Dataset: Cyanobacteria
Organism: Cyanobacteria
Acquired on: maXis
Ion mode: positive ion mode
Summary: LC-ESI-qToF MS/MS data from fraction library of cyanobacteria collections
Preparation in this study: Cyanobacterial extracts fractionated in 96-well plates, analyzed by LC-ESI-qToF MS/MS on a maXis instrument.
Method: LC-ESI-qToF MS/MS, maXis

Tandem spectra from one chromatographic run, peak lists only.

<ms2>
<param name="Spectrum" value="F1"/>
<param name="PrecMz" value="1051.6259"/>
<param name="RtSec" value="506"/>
<mz>553.2570 554.2597 555.2681 275.0241 521.3582 231.1096 487.1459 552.9524 770.1500 566.8972 466.7354 287.1934 356.1895 571.1606 522.5942 523.6066 858.4805 447.9152 552.8749 902.3906 543.1677 575.3923 556.2613</mz>
<intensity>999 284 144 63 60 54 51 50 50 49 47 45 43 43 42 42 41 39 38 38 37 37 36</intensity>
</ms2>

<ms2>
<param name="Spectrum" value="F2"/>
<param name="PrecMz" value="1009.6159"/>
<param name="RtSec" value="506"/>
<mz>553.2540 554.2568 555.2551 521.3632 910.6843 87.9842 849.5111 226.9565 153.0786 578.2220 373.1779 737.9717 342.1544 479.3529 313.1775 676.3736 942.6793 291.1362 1000.9583 273.1854 437.2009 739.5458 279.1721 468.8878 510.3059 340.1399 556.2691 551.8210</mz>
<intensity>999 505 144 130 71 65 65 63 60 60 59 58 56 56 55 55 55 54 54 52 52 51 49 49 49 48 45 43</intensity>
</ms2>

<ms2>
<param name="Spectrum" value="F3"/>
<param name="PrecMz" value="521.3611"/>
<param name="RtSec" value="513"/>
<mz>521.3598 479.3483 480.3522 270.3159 519.3035 477.3301 498.4971 347.0576 408.2741 482.3613 468.7376 518.3132 519.3425 292.7485 339.2416 497.3659 498.3816 197.0285 233.1477 388.8560 200.0207 329.2608 156.0903 428.3411 412.2450 392.2900 463.3639</mz>
<intensity>999 488 220 173 146 139 136 132 123 113 111 106 106 92 92 92 92 90 90 90 88 88 86 86 83 76 58</intensity>
</ms2>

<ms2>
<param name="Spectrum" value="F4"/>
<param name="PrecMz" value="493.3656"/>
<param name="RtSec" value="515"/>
<mz>435.3600 313.2534 109.1016 493.3642 217.1578 453.3736 454.3744 147.1180 365.3000 217.1939 436.3592 255.1157 270.3133 133.0995 161.1342 288.9276 311.2359 403.1826 151.1151 295.1883 314.2471 253.1929 381.2578 107.0888 433.1241 149.0985 177.1542 105.0663 173.1338 285.2541 339.2818 121.0986 205.1964 309.2466 259.2170 131.0819</mz>
<intensity>999 993 749 743 731 712 631 624 506 500 468 456 437 425 387 381 368 350 343 343 343 319 319 312 312 306 300 293 287 287 287 281 281 281 275 269</intensity>
</ms2>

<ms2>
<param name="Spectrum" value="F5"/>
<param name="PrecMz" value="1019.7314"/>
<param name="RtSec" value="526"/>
<mz>521.3604 461.3393 522.3627 462.3422 523.3631 1019.7382 479.3475 463.3428 461.4067 480.3532 521.2616 502.3612 109.1003 523.5955 226.9526 562.3853 481.3701 379.6896 458.1513 368.3312 461.2108 537.3512 309.1270 489.1218 525.8516 269.0244 987.0061 271.2456 316.0132 266.9392 336.9330 564.3949 421.3392 792.4941 213.0540 441.2358</mz>
<intensity>999 582 292 277 98 80 63 54 27 23 20 20 19 18 17 16 16 16 16 16 15 15 14 14 14 14 13 13 13 13 13 13 12 12 12 12</intensity>
</ms2>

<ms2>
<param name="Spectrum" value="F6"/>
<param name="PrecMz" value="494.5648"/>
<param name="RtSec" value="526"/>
<mz>494.5629 288.9250 313.2570 231.2151 118.9270 247.0555 218.1683 242.2832 312.2458 435.3392 133.1044 351.2645 297.1791 453.3733 487.7098 492.3880 210.1126 447.3355 431.7056</mz>
<intensity>999 134 101 78 71 71 69 69 64 64 63 63 61 61 60 60 58 58 54</intensity>
</ms2>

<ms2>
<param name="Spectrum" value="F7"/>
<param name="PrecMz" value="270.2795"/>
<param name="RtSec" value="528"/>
<mz>270.2794 85.0392 185.8330 165.0607 147.1102</mz>
<intensity>999 64 57 54 47</intensity>
</ms2>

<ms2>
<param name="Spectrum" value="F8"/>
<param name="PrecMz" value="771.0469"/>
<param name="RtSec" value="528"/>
<mz>521.3610 461.3356 522.3636 462.3414 523.3691 521.8499 479.3503 107.0910 522.8600 226.9507 421.3472 275.1569 514.9216 771.0540 520.6279 367.3042 481.3614 239.1394 270.1320 275.1256 431.1514 767.5471 193.1038 501.2834 109.1003 517.1506 409.1397 421.3921 274.1376 369.1948 466.5260 507.2589 524.3539 769.4362 217.1932 403.3557</mz>
<intensity>999 445 417 312 146 125 116 102 91 83 83 82 80 80 74 71 71 69 69 69 64 64 63 63 61 61 60 60 58 58 58 56 56 56 55 55</intensity>
</ms2>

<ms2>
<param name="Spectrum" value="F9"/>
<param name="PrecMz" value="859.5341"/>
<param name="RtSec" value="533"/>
<mz>859.5298 226.9508 362.9203 701.4290 521.3696 703.4579 461.3345 233.0777 857.4943 234.0876 205.0482 711.0905 175.0702 728.8255 270.1251 323.1819 466.5208 271.0942 764.9564 806.1093 811.5036 497.3066 188.0808 301.2166 439.3596 464.3053 490.8829 794.2750 837.7305 356.1109 380.0650 417.0961 770.7196 841.5138 336.8227 777.1813</mz>
<intensity>999 251 213 145 143 138 122 116 113 111 106 102 100 100 97 97 97 95 95 95 95 93 91 91 91 91 91 91 91 88 88 88 88 88 86 86</intensity>
</ms2>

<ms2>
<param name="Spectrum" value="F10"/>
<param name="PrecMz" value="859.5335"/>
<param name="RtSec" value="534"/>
<mz>859.5335 827.4985 371.1456 226.9542 187.0724 857.5279 826.5663 856.4873 169.1021 701.4296 762.5975 331.1742 369.1646 202.1064 233.0810 671.4830 586.9567 372.1528 422.2339 467.5364 370.1748 819.3475 246.0895 329.1382 386.1589 828.5203 243.9585 257.1928 295.1168 287.1275 825.5156 158.9626 189.0841 252.8797 792.3362 793.5412</mz>
<intensity>999 145 112 104 101 101 90 88 86 76 74 73 72 70 70 69 67 65 65 65 63 63 62 62 62 62 60 60 60 59 59 58 58 58 58 58</intensity>
</ms2>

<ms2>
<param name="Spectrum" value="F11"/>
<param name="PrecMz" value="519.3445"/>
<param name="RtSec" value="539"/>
<mz>519.3423 461.3369 462.3425 270.3113 453.8067 477.3298 516.6292 235.1325 263.1314 289.1498 439.3470 477.4038 155.0848 243.0203 255.9715 502.3481 516.7695 339.2561 353.7449 259.0632 470.9548 517.5070</mz>
<intensity>999 336 251 117 96 92 82 77 77 77 77 73 71 71 71 71 71 68 66 64 61 54</intensity>
</ms2>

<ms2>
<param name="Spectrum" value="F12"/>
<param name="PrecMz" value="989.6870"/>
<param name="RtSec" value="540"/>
<mz>519.3411 520.3434 521.3608 494.5763 226.9502 461.3380 904.4193 350.2088 520.4408 920.7550 288.9265 522.5996 456.1671 461.3722 520.2984 907.9182 125.0973 184.8899 308.1403 490.3318 515.3272 720.8628 429.1774 519.5013 549.3503 218.9210 493.3389 479.3516 495.3335 512.6649 867.5314 974.4445 316.9755 362.9229 369.1750 381.0939</mz>
<intensity>999 419 196 145 142 103 77 75 71 71 68 65 62 61 59 59 58 58 58 58 58 58 57 55 55 54 54 52 52 52 52 52 51 51 51 51</intensity>
</ms2>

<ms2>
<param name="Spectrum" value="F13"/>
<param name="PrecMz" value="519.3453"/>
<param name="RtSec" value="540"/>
<mz>519.3439 461.3405 437.3458 270.3153 516.3546 462.3442 479.3485 517.4172 502.3687 293.2220 444.1999 213.1843 255.1094 163.1660 239.1853 271.3344 190.0513 243.2156 204.9599 517.1996 231.1735 477.3305 191.1036 192.1450 322.1703 460.3299 245.1847 421.2913 516.8150 410.8197 455.3430 203.9070 284.0755 490.1646 438.3365 480.3436</mz>
<intensity>999 130 49 30 27 25 25 24 23 22 20 19 19 18 18 18 17 17 17 17 16 16 16 16 16 16 15 15 15 15 15 14 14 14 13 13</intensity>
</ms2>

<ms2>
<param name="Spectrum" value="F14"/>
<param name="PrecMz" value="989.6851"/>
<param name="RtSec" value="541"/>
<mz>519.3428 520.3454 521.3538 495.5645 226.9565 526.2052 522.5970 430.9276 155.0874 493.3557 835.7677 447.9158 295.0995 372.9708 396.8615 701.3113 719.8536 158.9620 437.3484 559.3647 288.9334 606.0545 971.5643 461.3394 781.1149 494.5657 517.4969 987.5948 987.5444</mz>
<intensity>999 513 155 147 136 124 119 115 103 96 96 92 90 90 84 84 84 82 80 80 77 77 77 75 75 65 65 59 54</intensity>
</ms2>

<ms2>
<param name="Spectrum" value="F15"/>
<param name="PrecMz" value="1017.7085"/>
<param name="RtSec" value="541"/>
<mz>519.3415 520.3456 521.3653 523.3601 437.3388 343.0942 1017.7015 560.3677 480.3570 479.3629 401.9408 461.3386 336.9290 480.2305 520.2958 521.8450 473.0912 569.0941 886.6056 243.9397 398.2822 500.8461 614.2302 447.8989 819.7972 507.5542 523.1507 341.1064 357.0995 394.9764 461.1971 520.4382 583.1772 369.2096 402.1404 440.3449</mz>
<intensity>999 341 102 95 75 68 68 66 64 58 57 56 53 53 52 52 51 51 51 50 47 47 47 46 46 45 45 44 44 44 44 44 44 43 43 43</intensity>
</ms2>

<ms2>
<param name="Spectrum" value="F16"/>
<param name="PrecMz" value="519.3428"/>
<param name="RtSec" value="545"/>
<mz>519.3432 461.3400 270.3165 398.9217 145.1011 516.3940 337.7954 317.8940 405.8525 479.3446 381.3008 433.2235 462.3560 455.7931 475.2970 269.1870 270.2940 382.8365 408.2780 437.3348 517.3796 477.3413</mz>
<intensity>999 666 537 333 320 320 292 285 279 258 251 251 251 245 245 238 238 238 238 238 170 163</intensity>
</ms2>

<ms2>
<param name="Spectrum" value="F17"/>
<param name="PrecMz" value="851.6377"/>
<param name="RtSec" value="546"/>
<mz>381.2980 493.3258 500.1649 226.9523 423.3368 382.3004 291.1264 636.9341 549.5045 591.0815 230.9254 748.2975 145.1036 260.8861 762.7564 832.7496 158.9580 421.2750 384.2439 495.3362 783.8375 384.3024 430.9070 519.3474 850.0228 383.2179 383.3022 498.9028 491.3225 494.3282 453.2961</mz>
<intensity>999 154 120 114 114 99 93 91 89 87 83 83 81 81 81 79 75 75 71 71 71 69 69 69 69 67 65 65 59 59 53</intensity>
</ms2>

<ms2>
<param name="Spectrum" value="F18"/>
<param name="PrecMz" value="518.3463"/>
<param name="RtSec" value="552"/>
<mz>518.3426 515.3436 206.0472 276.0827 244.1794 250.0650 360.6895 476.3224 184.8930 437.3477 243.9680 148.0289 190.0474 175.1495 355.1769 288.9202 270.3152 516.3699 290.0953 334.2748 461.3445 382.8138 447.8574 381.3000</mz>
<intensity>999 806 580 559 548 548 548 537 526 526 516 505 505 483 473 451 440 440 430 419 419 376 376 279</intensity>
</ms2>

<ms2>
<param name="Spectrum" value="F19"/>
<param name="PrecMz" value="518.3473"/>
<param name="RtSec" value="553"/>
<mz>515.3427 250.0862 427.7316 158.9642 485.4654 393.2299 464.0525 508.6129 447.0063 451.8671 461.7444 381.2949 193.1589 291.0992 500.3251 359.3220 473.0782 516.3581</mz>
<intensity>999 742 728 699 628 614 614 599 585 571 571 557 528 528 528 514 500 500</intensity>
</ms2>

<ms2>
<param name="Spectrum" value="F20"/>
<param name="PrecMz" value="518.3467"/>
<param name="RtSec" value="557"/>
<mz>518.3395 133.0858 263.1284 482.8075 339.2747 270.3170 155.0974 253.0538 318.8958 478.8404 242.9182 130.9841 516.3548 129.0777 226.9474 289.1467 184.8847 266.2759 180.9761 475.7054</mz>
<intensity>999 871 842 771 657 642 628 614 614 614 585 571 557 528 528 528 514 514 500 500</intensity>
</ms2>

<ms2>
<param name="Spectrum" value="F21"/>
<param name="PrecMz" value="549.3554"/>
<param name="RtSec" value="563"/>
<mz>503.3507 504.3541 547.3499 549.3547 129.0664 527.2790 525.3430 539.5058 529.4658 313.2732 223.2061 380.2982 195.1057 508.1421 196.0576 392.8751 482.8469 285.1767 524.3262 329.2212 469.3241 484.8915 483.7483 225.8783 305.1280 505.3698 226.9504 521.3566</mz>
<intensity>999 492 197 129 120 112 110 110 106 96 91 91 89 89 87 87 85 83 83 81 81 81 79 73 73 71 64 52</intensity>
</ms2>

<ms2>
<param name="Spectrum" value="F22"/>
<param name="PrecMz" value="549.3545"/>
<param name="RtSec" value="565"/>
<mz>503.3511 504.3553 549.3488 546.4063 505.3773 140.1455 327.1766 392.8669 341.9413 243.9024 336.9397 341.1064 510.9722 308.2452 226.9443 456.8520 363.7269 366.9109 415.0866 505.3371 531.7165 93.0683 264.1236 337.0566 392.3819 278.2421 521.3641 519.2113 154.1543 294.9320 298.1674 429.2766 478.9142 523.9932 547.3480 547.4626</mz>
<intensity>999 611 176 135 122 116 112 104 102 97 95 95 93 91 87 85 83 83 83 83 81 79 79 79 79 77 77 75 73 73 73 73 73 73 70 66</intensity>
</ms2>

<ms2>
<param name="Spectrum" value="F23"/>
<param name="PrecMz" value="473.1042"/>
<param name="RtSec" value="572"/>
<mz>471.1039 473.0998 172.1168 116.0537 471.3243 173.1228 361.2184 457.3029 395.1669 318.8671 325.7669 253.8806 271.2090 211.1550 397.1588 469.5503 204.0880</mz>
<intensity>999 623 465 124 100 98 80 71 61 58 55 52 52 51 51 51 44</intensity>
</ms2>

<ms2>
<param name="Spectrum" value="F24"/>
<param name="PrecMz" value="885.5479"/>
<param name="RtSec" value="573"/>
<mz>473.1019 475.0972 474.1028 471.1048 430.9125 885.5385 472.1041 476.0909 172.1147 226.9527 158.9680 415.2934 173.1162 171.0799 335.2284 644.3645 375.1880 853.5223 883.5132 433.0994 476.6910 540.7867 683.7393 265.9445 389.1969 477.1126 525.0278 842.5363 610.1673 645.4663 252.8826 431.9115 494.5499 505.1267 612.1995 769.3943</mz>
<intensity>999 342 336 235 190 168 144 119 111 105 95 95 91 89 89 89 87 87 85 83 81 81 81 79 79 79 79 79 77 77 75 75 75 75 73 73</intensity>
</ms2>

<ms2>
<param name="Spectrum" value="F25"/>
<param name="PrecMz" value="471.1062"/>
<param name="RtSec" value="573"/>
<mz>471.1039 172.1155 468.5406 286.0325 116.0525 173.1183 128.1427 469.5385 319.2161 187.1566 229.0147 288.0297 276.0517 210.1092 129.1522 450.9365 270.0233 203.0182 307.1104 453.4039 467.5338 119.0874 158.9654 172.0914 189.0209 218.0766 220.0650 407.2289 234.0449 466.5465 396.4489 425.2323 435.9536 123.9446 296.0951 466.7410</mz>
<intensity>999 203 63 37 36 30 22 15 15 14 14 14 13 13 12 12 11 11 11 11 11 11 11 11 11 11 11 11 10 10 10 10 10 10 10 10</intensity>
</ms2>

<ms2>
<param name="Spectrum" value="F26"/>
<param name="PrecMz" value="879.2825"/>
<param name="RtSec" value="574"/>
<mz>471.1051 473.1026 472.1088 172.1141 474.1023 475.0988 173.1182 286.0409 158.9649 309.6759 293.9516 721.3704 475.1537 116.0565 231.0977 362.9377 578.8351 217.9972 119.0505 788.7090 421.7182 466.5637 522.5723 288.0360 441.9540 473.2385 606.0933 456.8346 128.1431 272.0288 383.2571 485.1012 527.7811 320.8525 476.6840 177.0905</mz>
<intensity>999 690 286 231 145 71 51 46 28 23 22 20 20 19 19 18 18 18 17 17 17 17 17 16 16 16 16 16 15 15 15 15 15 15 15 15</intensity>
</ms2>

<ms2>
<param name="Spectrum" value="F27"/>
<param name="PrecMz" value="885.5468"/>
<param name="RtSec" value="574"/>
<mz>473.1011 471.1072 172.1179 474.1060 475.1001 158.9681 476.0970 174.1118 472.1025 430.9058 252.8730 885.5587 385.2742 882.6092 648.4122 231.1007 118.0450 226.9633 473.1731 270.9761 403.1940 433.1572 128.1431 473.0389 570.8851 854.5485 282.0461 592.5723 853.5170 286.0277 369.1617 389.1908 503.3432 651.3246 678.1765 205.1022</mz>
<intensity>999 397 285 285 269 141 140 129 126 108 98 96 94 93 89 86 84 84 84 79 79 77 72 70 70 70 68 68 68 66 66 66 66 66 66 65</intensity>
</ms2>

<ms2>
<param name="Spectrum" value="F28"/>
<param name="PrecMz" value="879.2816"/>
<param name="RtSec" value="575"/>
<mz>471.1046 473.1014 172.1155 472.1052 475.0992 474.1057 226.9527 268.0232 476.1045 174.1156 270.0221 395.1899 521.3631 128.1424 405.0672 118.0515 483.9099 270.9730 288.0544 437.1847 514.7944 757.4885 876.4828 394.8972 522.5962 470.7693 494.9351 747.2742 297.1442 287.0284 340.4046 357.1634 362.9238 472.2367 550.8863 611.3774</mz>
<intensity>999 692 225 215 150 127 79 79 63 43 42 40 39 37 36 35 34 32 32 32 31 31 31 30 30 29 28 28 27 26 26 26 26 26 26 26</intensity>
</ms2>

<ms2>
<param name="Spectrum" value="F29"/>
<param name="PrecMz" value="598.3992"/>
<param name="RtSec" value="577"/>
<mz>598.3970 596.4063 362.9264 375.2844 375.8745 596.4628 594.1531 509.2414 595.4395 226.9516 346.7816 596.6494 332.1381 589.5339 313.3257 381.9104 557.5021 595.9180 377.2147 385.3448 365.1365 473.1171 284.3104 372.9592</mz>
<intensity>999 100 97 85 80 75 72 68 68 66 66 66 65 65 63 60 60 59 57 56 54 54 53 53</intensity>
</ms2>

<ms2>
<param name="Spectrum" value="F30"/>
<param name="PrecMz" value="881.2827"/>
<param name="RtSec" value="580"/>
<mz>471.1047 473.1046 474.1072 172.1151 472.1053 475.0932 315.1959 226.9529 388.8496 174.1109 286.0323 372.9862 840.5620 287.1095 133.0995 337.8517 252.8827 819.5010 253.1613 472.8965 514.8352 553.3464 608.8704 281.1546 649.8580 791.4678 521.3679 610.8130 742.4184 461.8344 263.0315 321.1633 447.9117 223.2090 601.1306 637.2256</mz>
<intensity>999 759 311 255 231 187 136 130 121 110 105 101 89 84 80 79 77 77 75 73 73 73 72 70 70 70 68 68 68 66 65 65 65 63 63 63</intensity>
</ms2>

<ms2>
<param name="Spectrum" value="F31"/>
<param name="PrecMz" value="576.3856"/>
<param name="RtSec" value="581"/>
<mz>576.3821 574.4044 155.1818 199.1210 226.9492 573.3885 307.2642 574.4467 128.9510 263.1348 566.8790 357.2312 417.2427 545.3090 573.9066</mz>
<intensity>999 193 98 90 79 78 73 66 64 63 61 59 59 59 52</intensity>
</ms2>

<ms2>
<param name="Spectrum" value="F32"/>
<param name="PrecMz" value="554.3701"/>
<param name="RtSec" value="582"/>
<mz>554.3674 552.4023 543.3861 226.9502 128.9600 431.2332 552.8311 536.9886 217.1543 321.1385 552.6183 432.8300 269.2196 204.0860 367.7957 281.1944 551.6354 401.3031 551.3931</mz>
<intensity>999 173 127 125 100 100 100 93 91 91 91 89 86 82 82 80 75 73 55</intensity>
</ms2>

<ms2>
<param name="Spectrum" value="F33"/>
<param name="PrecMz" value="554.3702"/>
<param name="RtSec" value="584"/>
<mz>554.3719 226.9501 418.2552 552.5830 158.9629 506.9621 402.8109 358.2733 534.6988 295.1779 536.3384 184.8926 275.1662 510.4770 384.2513 471.0843 139.0777 177.1091 551.3559 551.8731</mz>
<intensity>999 105 86 83 81 81 79 78 76 73 73 69 69 69 67 67 62 62 57 52</intensity>
</ms2>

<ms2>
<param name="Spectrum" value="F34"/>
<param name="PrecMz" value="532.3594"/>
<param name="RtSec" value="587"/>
<mz>532.3607 178.1223 530.5349 421.2442 396.2270 188.1029 329.2389 226.9490 351.2636 521.8629 530.3807 496.3039 464.8371 465.2183 389.8192 515.3406 395.2293 516.3442 529.4514 453.7896 268.9617 399.2954 489.8118 210.1179 529.3766</mz>
<intensity>999 123 112 93 91 86 84 80 78 78 78 77 75 75 73 73 70 70 70 68 66 64 64 62 59</intensity>
</ms2>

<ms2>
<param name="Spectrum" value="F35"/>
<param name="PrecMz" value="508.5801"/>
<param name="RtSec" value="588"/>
<mz>508.5798 227.0504 471.1061 226.9516 473.0470 499.3408 371.1466 428.3032 506.5359 306.9287 184.8843 330.2360 476.7945 453.0728 475.0881 243.2434 270.3292 506.5685 329.2330</mz>
<intensity>999 138 126 118 104 97 89 89 85 83 81 81 81 75 75 73 73 71 69</intensity>
</ms2>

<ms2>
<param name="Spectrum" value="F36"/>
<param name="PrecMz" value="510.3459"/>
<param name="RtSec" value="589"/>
<mz>510.3434 508.5815 313.7554 474.2906 327.3527 507.8541 196.0907 236.0465 455.3340 487.8007 499.3549 464.5194 226.9483 133.0810 426.7972 508.3780 285.3062 471.1016</mz>
<intensity>999 935 96 76 75 73 68 68 65 64 64 62 61 56 56 56 40 39</intensity>
</ms2>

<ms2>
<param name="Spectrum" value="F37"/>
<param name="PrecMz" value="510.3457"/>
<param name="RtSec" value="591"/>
<mz>508.5772 510.3441 306.8894 358.7746 172.1199 451.8072 507.8494 508.3513 271.2708 471.1141 135.1207 188.1051 453.7850 373.2201 271.3233 340.9074 374.8868 269.1018 284.2865 469.7975 378.8588 464.5178 466.8471 304.9619 500.3466</mz>
<intensity>999 598 99 85 79 76 76 66 65 65 63 59 59 56 55 55 55 53 53 53 52 52 52 50 50</intensity>
</ms2>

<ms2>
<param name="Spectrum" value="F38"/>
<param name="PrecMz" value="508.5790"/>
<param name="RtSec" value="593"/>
<mz>508.5777 216.1817 471.1052 502.8246 256.2628 308.8983 270.3146 424.1570 184.8896 285.2973 256.3009 294.9245 338.3433 213.0996 243.9330 141.1673 499.3451 505.3225 226.9520 303.8991 306.8903 326.9419 474.3160 489.1726 493.5460</mz>
<intensity>999 110 92 92 87 82 76 71 68 68 66 64 64 63 61 60 60 60 58 58 58 58 58 56 48</intensity>
</ms2>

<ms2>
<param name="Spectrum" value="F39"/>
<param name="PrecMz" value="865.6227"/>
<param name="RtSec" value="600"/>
<mz>865.6193 226.9518 353.1692 521.3867 290.1834 797.1283 326.9142 96.9207 700.3479 299.1309 470.7872 586.1953 734.0048 339.1687 592.8351 461.1464 372.1781 567.8751 837.5360 107.9640 362.9307 512.1252 522.3549 650.8789 737.4707 402.7437 441.0933 782.4960 703.2584 728.8211 411.0510 728.7786 730.7974</mz>
<intensity>999 151 146 134 127 108 106 104 104 100 93 93 89 87 87 85 83 83 83 78 78 78 78 78 78 76 76 76 74 72 68 64 64</intensity>
</ms2>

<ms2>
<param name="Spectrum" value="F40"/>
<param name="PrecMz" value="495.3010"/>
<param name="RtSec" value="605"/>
<mz>495.3004 226.9530 492.5498 430.9183 362.9256 493.5475 421.8251 470.1266 158.9663 344.1017 418.2559 451.8845 460.7703 277.1776 270.3159 313.2521 429.1285 440.4372 400.0441 403.8748 471.7765 492.4724 357.1977 493.4622 327.3966 336.8268 477.3901 491.7924 260.7867 326.0978 493.4932 192.9295 475.3336 479.5333 493.2883</mz>
<intensity>999 35 20 13 11 8 7 7 7 7 7 7 7 6 6 6 6 6 6 6 6 6 6 6 6 6 6 6 5 5 5 5 5 5 5</intensity>
</ms2>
